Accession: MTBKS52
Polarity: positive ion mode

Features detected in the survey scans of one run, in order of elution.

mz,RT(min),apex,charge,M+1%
651.599,17.17,5.9e1,-,-
551.491,17.17,5.8e1,-,-
563.485,17.17,4.3e1,-,-
512.486,17.17,4.3e1,-,-
668.608,17.17,3.8e1,-,-
726.623,17.17,2.8e1,-,-
698.158,17.17,2.5e1,-,-
149.026,17.17,1.9e1,-,-
619.555,17.18,6.8e1,-,-
631.544,17.18,4.8e1,-,-
696.592,17.18,4.1e1,-,-
546.465,17.18,4.1e1,-,-
129.990,17.18,3.1e1,-,-
362.910,17.18,2.8e1,-,-
719.652,17.18,2.5e1,-,-
602.517,17.19,7.3e1,-,-
658.561,17.19,6.8e1,-,-
672.582,17.19,5.7e1,-,-
574.494,17.19,5.0e1,-,-
686.601,17.19,4.7e1,-,-
273.161,17.19,4.3e1,-,-
496.455,17.19,3.7e1,-,-
146.984,17.19,3.6e1,-,-
129.993,17.19,3.5e1,-,-
703.626,17.19,3.1e1,-,-
545.440,17.19,2.4e1,-,-
521.443,17.19,2.3e1,-,-
802.713,17.19,1.8e1,-,-
607.366,17.19,1.8e1,-,-
632.560,17.20,9.1e1,-,-
593.532,17.20,6.1e1,-,-
637.588,17.20,5.9e1,-,-
158.964,17.20,5.6e1,-,-
567.513,17.20,5.0e1,-,-
553.513,17.20,4.4e1,-,-
487.338,17.20,4.3e1,-,-
556.534,17.20,3.4e1,-,-
561.476,17.20,3.3e1,-,-
186.151,17.20,2.0e1,-,-
616.533,17.21,8.8e1,-,-
591.508,17.21,6.2e1,-,-
629.532,17.21,4.8e1,-,-
679.628,17.21,4.6e1,-,-
670.565,17.21,4.3e1,-,-
695.650,17.21,2.3e1,-,-
492.411,17.21,2.2e1,-,-
326.866,17.21,2.2e1,-,-
787.323,17.21,1.5e1,-,-
550.491,17.22,7.9e1,-,-
581.538,17.22,6.3e1,-,-
688.608,17.22,6.1e1,-,-
642.541,17.22,5.8e1,-,-
577.510,17.22,5.3e1,-,-
520.453,17.22,4.1e1,-,-
691.634,17.22,3.8e1,-,-
229.135,17.22,3.7e1,-,-
599.478,17.22,3.5e1,-,-
699.582,17.22,2.8e1,-,-
575.365,17.22,2.6e1,-,-
427.273,17.22,2.1e1,-,-
548.469,17.23,6.5e1,-,-
579.509,17.23,6.3e1,-,-
692.631,17.23,6.0e1,-,-
144.987,17.23,5.6e1,-,-
443.303,17.23,5.1e1,-,-
732.656,17.23,3.5e1,-,-
535.473,17.23,3.0e1,-,-
182.188,17.23,3.0e1,-,-
711.594,17.23,1.7e1,-,-
524.478,17.23,6.2e1,-,-
647.573,17.23,5.7e1,-,-
518.433,17.23,2.1e1,-,-
102.094,17.23,1.9e1,-,-
197.968,17.23,1.8e1,-,-
652.619,17.24,7.0e1,-,-
638.608,17.24,6.7e1,-,-
690.634,17.24,6.4e1,-,-
680.618,17.24,6.1e1,-,-
586.497,17.24,3.6e1,-,-
687.612,17.24,2.8e1,-,-
630.545,17.25,7.1e1,-,-
526.502,17.25,4.6e1,-,-
586.490,17.25,4.1e1,-,-
639.586,17.25,4.1e1,-,-
533.442,17.25,3.2e1,-,-
764.454,17.25,2.1e1,-,-
644.548,17.26,8.7e1,1,51
649.594,17.26,5.3e1,-,-
659.570,17.26,4.9e1,-,-
413.243,17.26,4.6e1,-,-
693.630,17.26,3.8e1,-,-
103.960,17.26,1.9e1,-,-
576.507,17.27,8.4e1,-,-
540.511,17.27,6.4e1,-,-
430.887,17.27,5.8e1,-,-
670.571,17.27,4.4e1,-,-
304.956,17.27,2.3e1,-,-
773.736,17.27,1.8e1,-,-
588.499,17.28,6.5e1,-,-
672.589,17.28,6.4e1,-,-
